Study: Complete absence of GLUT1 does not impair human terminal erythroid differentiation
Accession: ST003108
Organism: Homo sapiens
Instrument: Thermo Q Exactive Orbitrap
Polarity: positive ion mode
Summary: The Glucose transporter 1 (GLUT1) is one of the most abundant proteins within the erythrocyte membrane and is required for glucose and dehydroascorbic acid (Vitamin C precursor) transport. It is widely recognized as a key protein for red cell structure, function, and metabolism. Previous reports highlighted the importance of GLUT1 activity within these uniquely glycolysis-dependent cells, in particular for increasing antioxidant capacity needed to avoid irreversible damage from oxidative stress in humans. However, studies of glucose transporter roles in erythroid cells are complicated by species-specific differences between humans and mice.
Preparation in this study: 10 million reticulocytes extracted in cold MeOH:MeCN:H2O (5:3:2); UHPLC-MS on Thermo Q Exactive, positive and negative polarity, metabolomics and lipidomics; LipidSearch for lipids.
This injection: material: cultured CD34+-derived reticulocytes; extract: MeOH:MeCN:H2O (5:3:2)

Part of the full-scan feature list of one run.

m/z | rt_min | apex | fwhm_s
666.1309 | 0.97 | 2.0e4 | 8
176.0342 | 0.97 | 1.9e4 | 8
152.0705 | 0.97 | 1.7e4 | 15
276.0710 | 0.97 | 2.3e5 | 10
112.9562 | 0.97 | 4.0e4 | 55
189.5206 | 0.97 | 3.1e4 | 12
166.0498 | 0.97 | 2.7e4 | 10
473.9725 | 0.97 | 2.3e4 | 13
152.0566 | 0.97 | 2.3e4 | 13
225.0426 | 0.97 | 1.9e4 | 45
91.0065 | 0.97 | 1.8e4 | 12
200.2007 | 0.97 | 1.8e4 | 42
417.0217 | 0.97 | 1.8e4 | 5
130.1227 | 0.97 | 1.3e4 | 7
257.2471 | 0.97 | 1.2e4 | 4
180.5153 | 0.99 | 1.4e4 | 4
286.0553 | 1.00 | 2.5e5 | 10
391.2836 | 1.00 | 1.2e5 | 69
194.0446 | 1.00 | 1.1e5 | 10
324.0810 | 1.00 | 1.1e5 | 10
375.9956 | 1.00 | 9.5e4 | 9
665.1275 | 1.00 | 5.5e4 | 7
294.1541 | 1.00 | 3.7e4 | 8
216.1592 | 1.00 | 2.8e4 | 12
374.9878 | 1.00 | 2.7e4 | 9
281.0506 | 1.00 | 2.5e4 | 57
138.0185 | 1.00 | 2.2e4 | 9
346.0629 | 1.00 | 2.2e4 | 12
87.5062 | 1.00 | 2.2e4 | 7
260.1965 | 1.00 | 1.8e4 | 3
389.1110 | 1.00 | 1.8e4 | 44
416.9987 | 1.00 | 1.7e4 | 5
113.0237 | 1.00 | 1.6e4 | 50
375.2231 | 1.00 | 1.5e4 | 3
453.1706 | 1.00 | 1.5e4 | 3
349.0360 | 1.00 | 1.5e4 | 3
147.1127 | 1.00 | 1.5e4 | 3
156.0290 | 1.00 | 1.4e4 | 4
197.5068 | 1.00 | 6.3e4 | 9
209.0149 | 1.00 | 5.0e4 | 10
188.1153 | 1.00 | 5.0e4 | 5
78.9996 | 1.00 | 2.4e4 | 18
137.0960 | 1.00 | 1.6e4 | 48
247.1285 | 1.00 | 1.5e4 | 11
697.0644 | 1.00 | 1.4e4 | 3
137.1324 | 1.00 | 1.3e4 | 40
70.0134 | 1.01 | 1.7e5 | 57
181.5319 | 1.01 | 1.2e4 | 3
90.0089 | 1.02 | 3.5e4 | 2
251.1058 | 1.02 | 2.5e4 | 4
404.1118 | 1.02 | 1.8e4 | 4
195.9934 | 1.02 | 1.7e4 | 48
399.3464 | 1.02 | 1.6e4 | 43
139.0754 | 1.02 | 1.6e4 | 14
131.1068 | 1.02 | 1.2e4 | 3
376.9990 | 1.02 | 1.1e4 | 3
175.0865 | 1.03 | 1.9e4 | 9
360.0236 | 1.03 | 1.6e4 | 8
703.2130 | 1.03 | 1.1e4 | 4
233.1129 | 1.03 | 2.4e4 | 11
162.0582 | 1.03 | 2.4e4 | 13
279.6204 | 1.03 | 2.3e4 | 3
172.0967 | 1.03 | 1.7e4 | 11
67.0551 | 1.03 | 1.3e4 | 26
116.9766 | 1.04 | 1.1e4 | 9
154.9416 | 1.04 | 1.1e4 | 7
186.1851 | 1.05 | 2.0e4 | 10
203.1389 | 1.05 | 1.9e4 | 8
233.0917 | 1.05 | 1.4e4 | 3
610.1833 | 1.05 | 1.3e4 | 37
138.9801 | 1.05 | 1.1e4 | 5
173.0783 | 1.06 | 2.6e5 | 21
149.0233 | 1.06 | 1.9e5 | 76
351.0406 | 1.06 | 6.0e4 | 7
72.0690 | 1.06 | 3.1e4 | 28
82.0145 | 1.06 | 3.0e4 | 57
78.9995 | 1.06 | 2.2e4 | 2
519.1384 | 1.06 | 2.1e4 | 49
88.9691 | 1.06 | 1.6e4 | 37
167.0128 | 1.06 | 1.5e4 | 10
109.0228 | 1.06 | 1.5e4 | 12
255.1643 | 1.06 | 1.4e4 | 5
279.1587 | 1.06 | 6.0e4 | 64
90.0091 | 1.06 | 3.6e4 | 13
196.1542 | 1.06 | 2.5e4 | 8
262.1647 | 1.06 | 2.5e4 | 8
87.5061 | 1.06 | 2.4e4 | 2
232.9800 | 1.06 | 2.2e4 | 8
168.0655 | 1.06 | 2.1e4 | 28
149.9611 | 1.06 | 1.6e4 | 37
152.0998 | 1.06 | 1.5e4 | 8
304.1498 | 1.06 | 1.4e4 | 4
200.0915 | 1.06 | 1.3e4 | 15
205.0899 | 1.06 | 1.3e4 | 19
221.0918 | 1.07 | 4.9e4 | 8
229.9065 | 1.07 | 1.4e4 | 12
254.1608 | 1.09 | 1.3e5 | 8
116.0529 | 1.09 | 7.9e4 | 19
203.0813 | 1.09 | 3.6e4 | 9
174.0817 | 1.09 | 2.0e4 | 9
276.1097 | 1.09 | 1.9e4 | 48
426.9910 | 1.09 | 1.5e4 | 20
151.0964 | 1.10 | 2.4e5 | 17
78.9991 | 1.10 | 2.0e4 | 6
171.1015 | 1.10 | 1.7e4 | 49
84.0644 | 1.10 | 1.5e4 | 40
652.0521 | 1.10 | 1.3e4 | 14
102.0999 | 1.10 | 1.2e4 | 35
85.0848 | 1.10 | 1.2e4 | 9
352.1169 | 1.10 | 1.0e4 | 4
608.0881 | 1.10 | 2.2e5 | 29
630.0703 | 1.10 | 5.3e4 | 27
168.1230 | 1.10 | 2.5e4 | 14
194.9405 | 1.10 | 1.5e4 | 6
93.0372 | 1.10 | 1.3e4 | 12
163.9650 | 1.10 | 1.2e4 | 7
251.1502 | 1.10 | 1.1e4 | 5
217.1545 | 1.10 | 9.4e3 | 3
75.0269 | 1.11 | 5.0e4 | 35
186.0760 | 1.11 | 3.8e4 | 30
129.9791 | 1.11 | 1.2e4 | 37
118.9429 | 1.11 | 1.0e4 | 2
93.6025 | 1.11 | 1.0e4 | 6
159.0835 | 1.11 | 1.0e4 | 5
146.9612 | 1.11 | 1.0e4 | 5
96.5153 | 1.14 | 2.5e4 | 47
89.0026 | 1.14 | 2.3e4 | 49
138.9801 | 1.14 | 1.2e4 | 9
631.0738 | 1.14 | 1.1e4 | 11
124.0507 | 1.14 | 1.1e4 | 3
158.0028 | 1.15 | 2.7e5 | 55
85.0767 | 1.15 | 1.8e5 | 57
115.9644 | 1.15 | 1.4e5 | 46
98.0718 | 1.15 | 7.6e4 | 52
126.9721 | 1.15 | 6.8e4 | 59
87.0923 | 1.15 | 5.5e4 | 47
662.0070 | 1.15 | 2.4e4 | 27
78.9996 | 1.15 | 1.8e4 | 12
100.0248 | 1.15 | 1.6e4 | 41
151.1117 | 1.15 | 1.5e4 | 40
185.9838 | 1.15 | 1.4e4 | 38
287.8884 | 1.15 | 1.3e4 | 34
128.1184 | 1.15 | 1.2e4 | 20
100.0874 | 1.15 | 1.2e4 | 13
86.0845 | 1.15 | 1.2e4 | 4
145.0351 | 1.15 | 1.2e4 | 28
204.2262 | 1.15 | 1.0e4 | 7
139.0501 | 1.15 | 1.0e4 | 7
164.9950 | 1.15 | 9.7e3 | 8
83.0499 | 1.15 | 8.9e3 | 3
140.9855 | 1.15 | 8.7e3 | 2
179.0926 | 1.15 | 9.0e4 | 27
75.0561 | 1.15 | 7.8e4 | 49
126.1027 | 1.15 | 3.5e4 | 28
143.0395 | 1.15 | 2.5e4 | 49
138.0661 | 1.15 | 1.5e4 | 30
115.0505 | 1.15 | 1.5e4 | 37
119.0818 | 1.15 | 1.4e4 | 35
112.0509 | 1.15 | 1.1e4 | 9
99.0558 | 1.16 | 1.7e5 | 36
131.0815 | 1.16 | 6.6e4 | 43
71.0612 | 1.16 | 6.3e4 | 35
72.0452 | 1.16 | 5.8e4 | 37
71.0299 | 1.16 | 5.7e4 | 54
122.0715 | 1.16 | 5.5e4 | 27
100.0636 | 1.16 | 5.2e4 | 27
117.0661 | 1.16 | 3.9e4 | 27
111.0920 | 1.16 | 3.7e4 | 38
118.0501 | 1.16 | 3.3e4 | 33
85.0403 | 1.16 | 3.1e4 | 33
136.0215 | 1.16 | 2.7e4 | 58
197.1032 | 1.16 | 2.4e4 | 27
103.0870 | 1.16 | 2.0e4 | 34
109.0764 | 1.16 | 1.9e4 | 46
331.2837 | 1.16 | 1.7e4 | 23
149.9665 | 1.16 | 1.6e4 | 43
290.1343 | 1.16 | 1.5e4 | 10
118.0688 | 1.16 | 1.1e4 | 10
96.0562 | 1.17 | 2.0e4 | 33
200.0785 | 1.17 | 1.3e4 | 29
82.0659 | 1.17 | 1.2e4 | 18
68.0504 | 1.17 | 1.1e4 | 4
195.1228 | 1.17 | 1.1e4 | 12
91.0579 | 1.17 | 1.1e4 | 3
177.9569 | 1.17 | 1.0e4 | 3
121.9718 | 1.20 | 3.9e4 | 46
88.5038 | 1.20 | 1.7e4 | 34
241.2159 | 1.20 | 1.4e4 | 33
99.5316 | 1.20 | 1.2e4 | 7
172.1523 | 1.20 | 8.7e3 | 8
204.0865 | 1.20 | 1.5e5 | 30
192.0653 | 1.20 | 1.8e4 | 21
124.0587 | 1.20 | 9.8e3 | 5
589.0442 | 1.20 | 9.3e3 | 4
209.0919 | 1.21 | 3.2e4 | 23
332.5614 | 1.21 | 1.2e4 | 3
299.0788 | 1.21 | 1.1e4 | 7
213.1847 | 1.21 | 1.1e4 | 7
97.0101 | 1.21 | 9.8e3 | 9
405.0090 | 1.22 | 5.7e4 | 28
106.9923 | 1.22 | 4.1e4 | 52
128.1070 | 1.22 | 2.0e4 | 15
128.9711 | 1.22 | 1.8e4 | 46
81.0455 | 1.22 | 1.5e4 | 12
667.1754 | 1.22 | 1.3e4 | 39
70.9587 | 1.22 | 1.1e4 | 19
743.1931 | 1.22 | 9.5e3 | 5
159.1379 | 1.23 | 3.2e4 | 52
142.0975 | 1.23 | 1.2e4 | 4
241.8835 | 1.23 | 1.1e4 | 15
83.0498 | 1.23 | 1.0e4 | 8
173.9848 | 1.23 | 1.0e4 | 3
345.8932 | 1.23 | 9.8e3 | 5
160.9725 | 1.23 | 9.2e3 | 5
584.0882 | 1.24 | 1.7e4 | 24
151.0754 | 1.25 | 1.1e4 | 27
93.6024 | 1.25 | 1.1e4 | 6
115.0392 | 1.25 | 1.0e4 | 13
151.1481 | 1.25 | 9.5e3 | 3
85.0848 | 1.25 | 9.4e3 | 4
238.1295 | 1.26 | 2.0e4 | 27
120.0558 | 1.26 | 1.1e4 | 8
174.9567 | 1.26 | 1.0e4 | 11
126.0663 | 1.26 | 9.9e3 | 2
91.0571 | 1.26 | 9.2e3 | 5
140.9855 | 1.26 | 8.8e3 | 4
100.9325 | 1.27 | 2.3e4 | 51
88.0844 | 1.28 | 5.0e4 | 57
137.0822 | 1.28 | 2.0e4 | 29
217.0657 | 1.28 | 1.1e4 | 5
103.0506 | 1.28 | 1.1e4 | 5
88.1127 | 1.28 | 1.0e4 | 11
103.0394 | 1.28 | 9.6e3 | 10
195.0986 | 1.28 | 8.7e3 | 6
86.0845 | 1.28 | 8.5e3 | 5
163.0752 | 1.28 | 8.0e3 | 4
173.9846 | 1.30 | 1.1e4 | 3
303.8832 | 1.30 | 1.0e4 | 9
206.0666 | 1.30 | 9.7e3 | 4
72.9379 | 1.30 | 7.7e4 | 56
125.9643 | 1.30 | 2.4e4 | 53
208.9435 | 1.30 | 2.0e4 | 42
190.9928 | 1.30 | 1.7e4 | 35
183.9618 | 1.30 | 9.6e3 | 4
90.9483 | 1.31 | 1.9e4 | 46
186.1123 | 1.31 | 1.3e4 | 8
168.9895 | 1.31 | 9.4e3 | 6
139.0500 | 1.32 | 9.0e3 | 4
161.0960 | 1.33 | 1.2e4 | 29
162.9672 | 1.33 | 1.0e4 | 8
83.0223 | 1.33 | 8.8e3 | 7
148.0184 | 1.34 | 1.5e4 | 40
103.0506 | 1.34 | 1.1e4 | 7
112.0065 | 1.34 | 8.6e3 | 5
155.9742 | 1.35 | 8.7e4 | 52
103.0758 | 1.35 | 2.5e4 | 52
141.9790 | 1.35 | 2.3e4 | 43
132.0036 | 1.35 | 1.9e4 | 48
162.0019 | 1.35 | 1.2e4 | 32
280.1621 | 1.35 | 1.1e4 | 9
100.0874 | 1.35 | 1.1e4 | 9
345.8930 | 1.35 | 1.0e4 | 4
188.5015 | 1.35 | 1.0e4 | 10
183.1017 | 1.35 | 9.9e3 | 14
133.0972 | 1.35 | 9.6e3 | 3
79.0550 | 1.35 | 9.2e3 | 6
93.6024 | 1.35 | 8.7e3 | 3
130.0080 | 1.36 | 8.8e4 | 56
90.0089 | 1.36 | 2.4e4 | 6
89.0716 | 1.36 | 1.4e4 | 40
247.1284 | 1.36 | 1.4e4 | 9
74.0690 | 1.36 | 8.8e3 | 3
119.0857 | 1.36 | 7.8e3 | 4
378.1324 | 1.36 | 1.1e4 | 5
293.1743 | 1.36 | 1.0e4 | 22
204.2262 | 1.36 | 9.7e3 | 6
139.9632 | 1.37 | 9.5e4 | 54
144.9567 | 1.37 | 3.2e4 | 55
97.0402 | 1.37 | 1.6e4 | 45
163.9648 | 1.37 | 1.5e4 | 28
130.1227 | 1.37 | 1.4e4 | 34
269.2107 | 1.37 | 9.5e3 | 6
537.1654 | 1.37 | 8.8e3 | 17
304.8909 | 1.37 | 8.7e3 | 5
116.9765 | 1.37 | 8.4e3 | 7
100.0398 | 1.38 | 2.0e5 | 33
84.0563 | 1.38 | 8.0e4 | 33
235.1691 | 1.38 | 1.6e4 | 46
257.2472 | 1.38 | 1.4e4 | 36
446.1197 | 1.38 | 1.4e4 | 46
168.9895 | 1.38 | 1.1e4 | 3
184.1443 | 1.38 | 1.1e4 | 26
107.0496 | 1.38 | 8.4e3 | 6
167.9770 | 1.39 | 4.6e4 | 45
143.9967 | 1.39 | 1.8e4 | 47
125.0234 | 1.39 | 1.8e4 | 48
213.9224 | 1.39 | 1.6e4 | 38
131.1068 | 1.39 | 1.4e4 | 32
157.0861 | 1.39 | 1.3e4 | 36
150.0140 | 1.39 | 1.1e4 | 26
120.0238 | 1.40 | 5.2e4 | 49
78.9996 | 1.40 | 1.6e4 | 18
280.1621 | 1.40 | 1.1e4 | 16
91.0575 | 1.40 | 1.0e4 | 8
90.9772 | 1.40 | 9.4e3 | 3
743.1933 | 1.40 | 9.0e3 | 6
199.1691 | 1.41 | 1.3e4 | 33
464.1300 | 1.41 | 1.2e4 | 25
121.1014 | 1.42 | 1.7e4 | 49
98.9561 | 1.43 | 1.3e4 | 38
131.9508 | 1.43 | 9.9e3 | 17
172.1523 | 1.44 | 1.1e4 | 11
152.0705 | 1.45 | 1.1e4 | 26
162.9672 | 1.45 | 1.1e4 | 14
82.0658 | 1.45 | 1.0e4 | 8
138.9859 | 1.46 | 3.3e4 | 40
85.0848 | 1.46 | 1.3e4 | 20
109.0652 | 1.46 | 1.2e4 | 21
72.0287 | 1.46 | 1.1e4 | 25
173.9847 | 1.46 | 1.1e4 | 10
520.1383 | 1.46 | 1.0e4 | 6
79.0550 | 1.46 | 9.3e3 | 7
133.1013 | 1.46 | 9.2e3 | 16
141.0657 | 1.46 | 9.1e3 | 5
160.9646 | 1.46 | 8.7e3 | 6
275.1061 | 1.47 | 9.6e4 | 63
142.9590 | 1.47 | 3.4e4 | 52
758.2207 | 1.47 | 1.5e4 | 45
595.1355 | 1.47 | 1.4e4 | 48
169.1222 | 1.47 | 1.3e4 | 38
176.0133 | 1.47 | 1.3e4 | 34
90.9772 | 1.47 | 1.0e4 | 10
401.0605 | 1.47 | 9.7e3 | 2
299.0789 | 1.47 | 1.0e4 | 12
118.0655 | 1.47 | 8.9e3 | 6
129.0911 | 1.48 | 1.7e4 | 47
103.0506 | 1.48 | 1.1e4 | 4
167.0895 | 1.49 | 5.7e4 | 18
167.1429 | 1.49 | 2.7e4 | 55
149.0597 | 1.49 | 2.3e4 | 23
402.1300 | 1.49 | 2.1e4 | 10
554.1752 | 1.49 | 2.0e4 | 48
382.1430 | 1.49 | 1.6e4 | 14
131.0492 | 1.49 | 1.1e4 | 12
629.1943 | 1.49 | 1.1e4 | 18
169.0970 | 1.49 | 1.0e4 | 6
121.0287 | 1.49 | 8.2e3 | 3
125.9864 | 1.50 | 1.1e5 | 53
116.9664 | 1.50 | 5.1e4 | 43
128.0194 | 1.50 | 4.7e4 | 53
90.0090 | 1.50 | 2.5e4 | 9
138.9801 | 1.50 | 1.1e4 | 3
77.0018 | 1.51 | 1.0e4 | 2
163.9979 | 1.52 | 1.1e4 | 7
133.1012 | 1.52 | 1.0e4 | 7
130.9665 | 1.53 | 2.5e5 | 51
79.0186 | 1.53 | 1.8e5 | 48
84.9604 | 1.53 | 6.7e4 | 52
154.9667 | 1.53 | 6.7e4 | 56
110.0091 | 1.53 | 5.7e4 | 56
88.0238 | 1.53 | 3.2e4 | 42
87.5064 | 1.53 | 2.4e4 | 31
122.0195 | 1.53 | 2.0e4 | 48
171.1378 | 1.53 | 1.8e4 | 47
181.9925 | 1.53 | 1.5e4 | 37
117.9800 | 1.53 | 1.5e4 | 36
161.0027 | 1.53 | 1.4e4 | 37
93.0372 | 1.53 | 1.4e4 | 22
167.0127 | 1.53 | 1.3e4 | 26
149.9527 | 1.53 | 1.2e4 | 16
160.9724 | 1.53 | 1.1e4 | 20
135.0028 | 1.53 | 9.5e3 | 15
164.9298 | 1.53 | 8.7e3 | 4
186.1851 | 1.53 | 8.2e3 | 8
112.0872 | 1.53 | 1.6e5 | 61
162.9980 | 1.53 | 1.3e5 | 42
143.0702 | 1.53 | 2.0e4 | 44
413.2656 | 1.53 | 1.1e4 | 23
555.1756 | 1.53 | 1.0e4 | 6
121.9663 | 1.54 | 1.9e4 | 48
104.1074 | 1.54 | 1.1e4 | 11
72.0287 | 1.55 | 9.7e3 | 6
90.0088 | 1.56 | 2.5e4 | 3
156.0420 | 1.56 | 1.2e4 | 13
162.1123 | 1.57 | 1.2e4 | 6
213.1846 | 1.57 | 8.7e3 | 4
82.0658 | 1.57 | 8.5e3 | 3
80.9486 | 1.58 | 1.5e4 | 34
167.0554 | 1.58 | 3.0e4 | 56
99.5316 | 1.58 | 1.1e4 | 12
155.0702 | 1.58 | 9.0e3 | 6
137.9868 | 1.59 | 3.8e4 | 46
223.1155 | 1.59 | 3.3e4 | 27
93.0704 | 1.59 | 1.6e4 | 49
208.9819 | 1.59 | 1.6e4 | 29
301.1406 | 1.59 | 1.4e4 | 22
276.8963 | 1.59 | 1.3e4 | 31
345.8931 | 1.59 | 1.2e4 | 8
146.9611 | 1.60 | 1.1e4 | 27
141.0657 | 1.60 | 9.5e3 | 6
